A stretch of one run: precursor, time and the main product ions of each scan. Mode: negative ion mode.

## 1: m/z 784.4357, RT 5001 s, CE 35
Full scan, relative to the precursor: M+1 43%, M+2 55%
# top (> 60 %)
454.2886
# high (25–60 %)
748.3974
# low (≤ 5 %)
313.3486 439.2010 524.2090 540.4285 742.2217 746.4628 765.5279 766.7671 769.3182

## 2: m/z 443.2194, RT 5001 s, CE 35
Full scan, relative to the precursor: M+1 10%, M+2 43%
# top (> 60 %)
353.3631 387.3346 397.1104 398.7117 425.1009
# high (25–60 %)
237.1975 339.2631 358.2102 389.3589 401.4947 407.3735
# mid (5–25 %)
138.9565 218.8732 241.0150 255.3174 273.9541 277.1950 311.2729 313.0588 321.1966 337.1765 343.0893 355.2263 382.2758 388.2650 403.0066 413.3022 415.4316

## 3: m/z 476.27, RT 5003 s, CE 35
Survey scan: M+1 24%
# top (> 60 %)
279.3170
# mid (5–25 %)
458.0870
# low (≤ 5 %)
214.0827 430.1980 440.1416

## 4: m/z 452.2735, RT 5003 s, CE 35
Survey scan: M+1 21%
# top (> 60 %)
255.2404
# mid (5–25 %)
256.2507 407.3150
# low (≤ 5 %)
213.9914

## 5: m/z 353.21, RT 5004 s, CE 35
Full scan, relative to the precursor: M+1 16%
# top (> 60 %)
335.3400
# high (25–60 %)
337.2314
# mid (5–25 %)
259.0593 325.2420 336.3910
# low (≤ 5 %)
165.0787 221.8789 241.1357 281.2823 305.2336 307.2217 309.1901

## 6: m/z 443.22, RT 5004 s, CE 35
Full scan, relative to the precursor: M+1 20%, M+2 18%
# top (> 60 %)
353.4269 397.3705 407.3931 425.3683
# high (25–60 %)
383.9552 385.0214 406.4613 426.1560
# mid (5–25 %)
156.9713 159.0101 183.1791 189.2212 247.9659 279.9422 293.2396 318.8755 325.3862 341.0298 343.0724 347.2225 357.2857 363.1370 383.2285 408.3008 413.3313 415.3482 423.2209 429.3228

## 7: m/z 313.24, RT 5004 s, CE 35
# top (> 60 %)
269.1871 295.3085
# high (25–60 %)
197.1575 251.2745 297.2621
# mid (5–25 %)
143.0714 183.1597 185.0115 213.1603 254.9698 267.2474 268.0958 277.2990 286.1980 296.3443
# low (≤ 5 %)
141.0868 211.1927 217.1562 239.1824 241.0902 266.2800

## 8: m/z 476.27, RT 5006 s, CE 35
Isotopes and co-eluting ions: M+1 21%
# top (> 60 %)
279.2537
# mid (5–25 %)
457.7252
# low (≤ 5 %)
196.0428 459.3153

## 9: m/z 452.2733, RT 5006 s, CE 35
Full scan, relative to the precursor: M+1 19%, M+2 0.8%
# top (> 60 %)
255.2859
# mid (5–25 %)
407.3317

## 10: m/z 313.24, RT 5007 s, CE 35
# top (> 60 %)
295.2883
# mid (5–25 %)
170.9837 172.0336 183.0822 184.8598 197.1062 199.0686 206.9577 213.1177 241.2113 253.2755 267.2676 277.3164 293.3155
# low (≤ 5 %)
125.1178 184.0159 201.1481 225.0600 231.0697 235.2602 244.8901 271.2664 282.3287 285.1339 296.1075 307.3464

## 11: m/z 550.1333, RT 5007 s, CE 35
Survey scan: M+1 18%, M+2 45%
# top (> 60 %)
454.3080
# high (25–60 %)
219.8713 514.1578
# mid (5–25 %)
201.9325 531.2171
# low (≤ 5 %)
200.8071 219.0106 294.1849 335.2834 474.5016 494.9686 504.2083 506.6561 531.9617

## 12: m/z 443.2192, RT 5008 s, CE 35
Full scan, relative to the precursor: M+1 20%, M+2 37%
# top (> 60 %)
353.2032 407.2666 425.1689
# high (25–60 %)
237.2106 272.8546 335.2119 355.3354 387.4411 424.3324 426.1514
# mid (5–25 %)
255.0836 259.0252 327.3050 331.3753 337.0970 351.3888 353.8149 359.3795 363.7105 375.3889 383.0398 388.4756 389.4755 397.4817 398.6707 401.0953 404.8292 406.2224

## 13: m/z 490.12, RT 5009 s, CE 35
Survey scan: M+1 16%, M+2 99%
# top (> 60 %)
454.3150
# low (≤ 5 %)
279.2732 452.2860

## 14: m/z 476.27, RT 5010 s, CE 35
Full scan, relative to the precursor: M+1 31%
# top (> 60 %)
279.3349
# low (≤ 5 %)
213.9913 438.1336 457.8159

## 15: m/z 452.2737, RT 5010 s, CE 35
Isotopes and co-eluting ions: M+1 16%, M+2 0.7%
# top (> 60 %)
255.2661
# mid (5–25 %)
407.4220
# low (≤ 5 %)
214.0807

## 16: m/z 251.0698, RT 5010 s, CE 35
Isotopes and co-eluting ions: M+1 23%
# top (> 60 %)
214.8722
# high (25–60 %)
183.1725 206.9718 209.2137 223.0598 233.1011
# mid (5–25 %)
107.0496 160.8743 167.0609 167.8946 179.0477 191.2116 195.2113 205.2279 208.2411 215.7766 236.2347
# low (≤ 5 %)
97.0420 110.9988

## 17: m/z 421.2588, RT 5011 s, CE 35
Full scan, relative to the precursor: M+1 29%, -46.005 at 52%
# top (> 60 %)
357.2476 403.1946
# high (25–60 %)
325.2453
# mid (5–25 %)
241.2859 302.9062 339.2490 341.3535 363.8284 374.6687 376.7669 384.6667 385.3582 401.4187 404.1518 405.0768
# low (≤ 5 %)
170.8599 183.0688 249.2782 310.3805 333.4028 343.1722 346.9964 359.3858 386.3188 391.3975 405.9991 413.0074 417.1697

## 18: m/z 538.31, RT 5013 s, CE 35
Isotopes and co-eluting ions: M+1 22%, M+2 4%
# top (> 60 %)
478.3458
# mid (5–25 %)
500.1265 502.0379
# low (≤ 5 %)
281.7256 309.7816 464.2853

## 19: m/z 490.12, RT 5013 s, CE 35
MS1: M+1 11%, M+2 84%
# top (> 60 %)
454.2039
# mid (5–25 %)
279.2000
# low (≤ 5 %)
452.3223 455.2329

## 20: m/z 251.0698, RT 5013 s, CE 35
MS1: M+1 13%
# top (> 60 %)
209.2012 214.9049
# high (25–60 %)
195.2159
# mid (5–25 %)
96.9468 111.0687 123.0215 131.0162 154.8366 160.9518 183.1226 193.1229 207.2603 208.1146 223.2401
# low (≤ 5 %)
125.0975 149.1306 151.0740 176.9392 189.1372 194.0506 203.1312 220.0596

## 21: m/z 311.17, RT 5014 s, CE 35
# top (> 60 %)
183.0578 293.2954
# mid (5–25 %)
184.0560 197.1284 198.0262 225.1689 239.2018 247.2577 249.2656 253.0263 267.2604
# low (≤ 5 %)
128.9924 153.1564 158.0670 169.9683 185.1103 195.1136 211.1117 212.0719 213.1310 220.9991 226.2242 251.1143 263.3086 269.2166 275.0616 283.3484 294.7892

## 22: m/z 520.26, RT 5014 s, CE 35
# top (> 60 %)
433.2935 484.2086
# high (25–60 %)
448.3304 482.3262
# mid (5–25 %)
152.9561 170.8587 446.4077 452.3411 501.5461 502.4432 503.5574
# low (≤ 5 %)
167.8994 180.1960 204.7988 265.3009 342.8489 449.4559 475.7952 476.4742 504.4730

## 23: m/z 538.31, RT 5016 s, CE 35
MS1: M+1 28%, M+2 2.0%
# top (> 60 %)
478.4619
# mid (5–25 %)
500.1400 502.1362
# low (≤ 5 %)
281.8657 336.6541 407.0488 416.0133 479.5041 484.2244

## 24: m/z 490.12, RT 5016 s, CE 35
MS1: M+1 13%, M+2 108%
# top (> 60 %)
454.2379
# mid (5–25 %)
279.2489
# low (≤ 5 %)
455.3510 471.5050

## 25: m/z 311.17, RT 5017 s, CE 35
# top (> 60 %)
183.0182 293.3354
# high (25–60 %)
267.2943
# mid (5–25 %)
184.0175 197.0829 198.0063 247.2354 249.2191 253.1836
# low (≤ 5 %)
170.0567 185.1173 199.1808 225.1480 226.1673 237.2437 239.1575 241.1430 243.1224 251.2129 264.9164 274.9117 281.2659 283.3187 291.2321

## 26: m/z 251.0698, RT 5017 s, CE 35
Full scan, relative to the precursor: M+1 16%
# top (> 60 %)
214.8705
# high (25–60 %)
183.1409 207.1393 208.0470 209.2424 221.8009 222.9814 233.1521
# mid (5–25 %)
110.8943 137.0018 160.9056 162.9060 164.9762 179.0376 179.7930 193.0978 237.1333
# low (≤ 5 %)
88.8930 168.9273 190.9884 204.9277 215.8897

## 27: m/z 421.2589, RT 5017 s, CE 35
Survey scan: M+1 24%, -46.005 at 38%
# top (> 60 %)
325.3159 403.3283
# high (25–60 %)
339.3854 357.3203 375.0741 384.3166 385.1316 386.1317
# mid (5–25 %)
184.8738 195.9322 291.2961 332.1399 337.0439 341.1811 343.3096 361.0885 376.7701 379.3690
# low (≤ 5 %)
152.9127 213.1398 227.2543 239.1067 292.3195 315.2057 353.4295 387.4086 394.1685 405.2791

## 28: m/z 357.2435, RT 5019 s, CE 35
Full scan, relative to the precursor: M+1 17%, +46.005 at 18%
# top (> 60 %)
339.3353
# mid (5–25 %)
323.3104 341.2068
# low (≤ 5 %)
243.2811 257.2510 321.2522

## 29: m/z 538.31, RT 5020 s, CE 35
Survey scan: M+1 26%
# top (> 60 %)
478.3641
# high (25–60 %)
502.0065
# mid (5–25 %)
448.1498 500.0787
# low (≤ 5 %)
408.2864 422.0549 445.9449 520.5253

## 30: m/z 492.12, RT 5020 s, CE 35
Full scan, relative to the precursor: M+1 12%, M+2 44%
# top (> 60 %)
456.2310
# high (25–60 %)
454.2264
# mid (5–25 %)
455.2666
# low (≤ 5 %)
445.4082 449.2637 457.4959 473.7180

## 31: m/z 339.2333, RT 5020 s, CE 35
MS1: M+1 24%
# top (> 60 %)
321.2944
# mid (5–25 %)
183.0747 323.3688
# low (≤ 5 %)
170.0527 184.1258 268.0209 294.9952

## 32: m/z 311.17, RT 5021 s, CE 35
# top (> 60 %)
183.0086 293.2453
# high (25–60 %)
183.9641 249.2856 267.3203
# mid (5–25 %)
197.0910 212.0626 225.1426 239.0716 283.0293
# low (≤ 5 %)
167.2008 170.0000 184.9931 191.1680 197.9658 204.9711 209.2571 211.0925 226.1444 241.1122 247.2021 253.1935 255.2804 264.9199 273.0137 279.0510

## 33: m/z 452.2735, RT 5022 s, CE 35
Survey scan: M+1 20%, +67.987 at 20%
# top (> 60 %)
255.2787
# low (≤ 5 %)
214.0368

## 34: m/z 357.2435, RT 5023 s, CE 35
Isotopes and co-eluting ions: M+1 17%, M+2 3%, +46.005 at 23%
# top (> 60 %)
339.3068
# mid (5–25 %)
323.3679 341.3682
# low (≤ 5 %)
199.1535 215.2163 271.2766 273.2427 285.2549 297.2656

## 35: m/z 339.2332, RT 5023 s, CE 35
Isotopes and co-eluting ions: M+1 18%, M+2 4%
# top (> 60 %)
321.2869
# high (25–60 %)
182.9064
# mid (5–25 %)
197.0591 323.3893
# low (≤ 5 %)
184.0428 275.3271 295.3006

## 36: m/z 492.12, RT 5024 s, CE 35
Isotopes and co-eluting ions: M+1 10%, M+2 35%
# top (> 60 %)
456.2979
# high (25–60 %)
454.1716 455.3156
# mid (5–25 %)
473.1580 474.2198
# low (≤ 5 %)
280.1038 445.1005 446.0385 447.3254 457.3822

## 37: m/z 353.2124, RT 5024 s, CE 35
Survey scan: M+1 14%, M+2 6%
# top (> 60 %)
335.3403
# mid (5–25 %)
259.2048 317.2234 337.1256
# low (≤ 5 %)
285.0319 290.9388 307.3156

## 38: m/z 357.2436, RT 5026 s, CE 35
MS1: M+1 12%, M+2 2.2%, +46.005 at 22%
# top (> 60 %)
339.2680
# mid (5–25 %)
323.2731 341.3617
# low (≤ 5 %)
201.2002 229.1328 243.2854 271.2618 273.2238 283.2828 285.3359 299.3719 315.3272

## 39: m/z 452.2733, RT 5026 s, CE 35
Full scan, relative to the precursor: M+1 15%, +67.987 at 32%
# top (> 60 %)
255.2633
# low (≤ 5 %)
214.1282 433.9870

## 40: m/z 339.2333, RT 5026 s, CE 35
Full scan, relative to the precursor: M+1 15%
# top (> 60 %)
321.3161
# high (25–60 %)
323.1361
# mid (5–25 %)
182.9927 295.3103
# low (≤ 5 %)
184.1491 197.1520 293.1832 303.0181

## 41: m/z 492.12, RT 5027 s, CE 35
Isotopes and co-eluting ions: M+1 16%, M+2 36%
# top (> 60 %)
456.3133
# high (25–60 %)
454.1963
# mid (5–25 %)
455.2461
# low (≤ 5 %)
445.7235 446.9134 457.1624 473.2112 474.1432

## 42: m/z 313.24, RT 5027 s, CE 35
# top (> 60 %)
295.2054
# high (25–60 %)
251.2854
# mid (5–25 %)
185.0428 186.0432 197.2043 199.2337 213.1645 227.1096 253.2799 267.1452 269.2593 277.0320 297.2532
# low (≤ 5 %)
168.9637 183.1570 205.0649 219.0267 231.1776 240.1885 264.9654 285.1544

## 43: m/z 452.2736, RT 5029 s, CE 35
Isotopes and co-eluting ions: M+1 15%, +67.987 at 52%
# top (> 60 %)
255.2605
# mid (5–25 %)
416.2314 433.9673
# low (≤ 5 %)
214.1501 406.1231 407.0708 435.0486

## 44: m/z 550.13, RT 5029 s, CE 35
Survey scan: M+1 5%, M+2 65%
# top (> 60 %)
454.2011
# high (25–60 %)
219.8781 514.0567
# low (≤ 5 %)
286.0638 295.2123 337.9401 408.3375 469.4644 517.0511 530.7649 532.6201 533.6908 535.4970

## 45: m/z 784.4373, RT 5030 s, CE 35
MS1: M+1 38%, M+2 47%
# top (> 60 %)
454.1401
# mid (5–25 %)
453.2614 748.5305 776.9058
# low (≤ 5 %)
397.2997 422.2891 439.2612 452.4821 738.4075 765.9609

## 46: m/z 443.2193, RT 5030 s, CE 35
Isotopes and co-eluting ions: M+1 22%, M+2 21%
# top (> 60 %)
337.3992 388.4547 399.2809 425.2751 426.2528
# high (25–60 %)
255.2373 257.2998 259.3264 277.2275 325.3684 329.7599 335.2485 343.2853 376.9674 380.3061 397.1717 407.2348 424.4850
# mid (5–25 %)
269.1738 285.1572 295.3469 307.1875 309.3296 368.9387 398.1822 406.0152 408.1724 429.1781

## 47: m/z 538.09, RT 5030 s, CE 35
# top (> 60 %)
478.3864
# high (25–60 %)
500.1411 502.0842
# mid (5–25 %)
296.1096 341.1129 365.9027 446.1984 449.6651 492.1177 493.4350 520.1141
# low (≤ 5 %)
238.9499 245.9943 259.8590 279.2325 281.8042 285.9971 357.0585 421.9766 430.1011 442.0353 448.4886 474.2145 479.2815 503.4632 505.6049 520.8190 521.7195

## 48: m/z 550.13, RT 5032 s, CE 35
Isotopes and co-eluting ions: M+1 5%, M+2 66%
# top (> 60 %)
219.8804 454.2542
# high (25–60 %)
514.3178
# mid (5–25 %)
201.8614 251.1092 460.0181 506.2612 531.4535 532.7480
# low (≤ 5 %)
319.9184 422.4937 451.3719 481.5858 493.2897 504.0837 505.3782 507.4221 512.2873 518.1939 535.5797

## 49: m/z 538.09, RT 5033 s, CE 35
# top (> 60 %)
502.2033
# high (25–60 %)
478.3710 500.1935
# mid (5–25 %)
228.7905 409.3198 430.2836 450.2240 481.8002 519.5995 520.3120
# low (≤ 5 %)
163.0296 222.8745 258.0022 273.1481 368.0638 382.2316 386.3537 393.2136 393.9899 402.4821 404.4042 408.1460 420.2073 436.2734 442.3408 446.1618 465.6786 501.0710

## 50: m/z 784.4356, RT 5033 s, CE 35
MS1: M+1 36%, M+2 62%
# top (> 60 %)
454.2935
# mid (5–25 %)
748.3694 748.9752 761.2751
# low (≤ 5 %)
332.9774 726.3024 738.0202

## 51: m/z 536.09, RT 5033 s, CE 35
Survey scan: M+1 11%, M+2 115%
# top (> 60 %)
499.9817
# mid (5–25 %)
306.7991 446.2601 498.2743
# low (≤ 5 %)
184.0121 218.0642 244.1071 246.8802 268.1369 279.9885 298.8802 336.9825 345.2131 440.1097 456.3436 462.3158 481.8627 482.4891 492.3947 497.2971 506.8672 517.9096

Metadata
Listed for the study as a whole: food metagenome, blank sample
Acquired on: LTQ-FT (Thermo Fisher Scientific)
Sample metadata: organism: food metagenome; food: Liquid milk
Data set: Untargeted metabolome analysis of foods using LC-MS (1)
